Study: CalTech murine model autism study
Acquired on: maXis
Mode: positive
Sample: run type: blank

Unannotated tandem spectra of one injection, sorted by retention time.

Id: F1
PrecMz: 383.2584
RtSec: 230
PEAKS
129.049/76
131.001/81
191.104/81
229.040/68
233.063/76
250.979/71
269.112/76
279.967/81
302.669/78
311.103/96
321.101/83
323.049/83
381.251/154
383.263/1000

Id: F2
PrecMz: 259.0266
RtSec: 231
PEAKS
131.003/420
134.037/67
149.015/93
151.049/84
167.027/167
169.066/76
184.990/425
185.035/69
203.000/394
204.008/95
223.050/1000
228.112/136
240.152/95
259.024/570

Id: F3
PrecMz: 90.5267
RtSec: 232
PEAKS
75.012/79
79.020/318
87.005/166
87.997/57
88.023/1000

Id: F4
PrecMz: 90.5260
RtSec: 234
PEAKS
79.020/199
84.264/56
88.022/1000
88.073/97

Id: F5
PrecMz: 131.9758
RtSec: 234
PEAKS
90.017/95
93.019/211
98.976/112
99.020/105
108.911/89
109.947/66
112.028/1000
112.080/53
116.985/99
121.035/375

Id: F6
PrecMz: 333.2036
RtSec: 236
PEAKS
177.015/57
178.982/41
213.043/47
227.201/66
237.040/50
262.988/49
279.085/40
281.054/40
284.044/44
294.965/50
304.046/47
325.913/40
331.163/40
333.204/1000

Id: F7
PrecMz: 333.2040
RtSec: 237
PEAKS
131.000/72
140.001/87
184.993/112
227.202/65
228.217/82
237.940/72
245.130/72
273.102/105
289.098/77
297.241/70
309.216/72
309.949/70
331.206/67
333.202/1000

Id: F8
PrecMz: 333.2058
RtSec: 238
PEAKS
80.943/90
93.068/118
95.086/122
168.075/118
207.024/118
217.082/133
226.008/125
284.103/110
288.148/141
290.162/106
291.868/102
309.206/98
317.101/102
333.205/1000

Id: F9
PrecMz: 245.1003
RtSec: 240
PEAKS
119.000/96
130.999/135
138.028/106
154.944/99
162.974/228
167.003/106
189.000/89
195.115/119
202.094/89
206.973/83
221.147/83
226.182/96
227.016/109
245.103/1000

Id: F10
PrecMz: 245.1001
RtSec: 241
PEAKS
131.003/85
135.086/50
149.014/175
167.114/87
175.984/77
176.038/61
186.977/56
200.109/95
204.995/66
207.031/66
217.106/122
227.029/56
239.973/71
245.100/1000

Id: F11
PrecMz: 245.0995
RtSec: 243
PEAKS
121.032/104
131.000/92
149.017/96
174.944/77
182.954/77
186.902/104
189.980/112
192.030/123
198.985/242
208.976/115
209.030/96
209.125/123
212.073/85
245.100/1000

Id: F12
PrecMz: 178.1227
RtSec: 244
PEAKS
74.940/77
95.049/129
125.036/187
131.003/531
149.007/402
151.024/177
151.073/81
163.074/96
167.020/172
168.024/91
178.120/1000
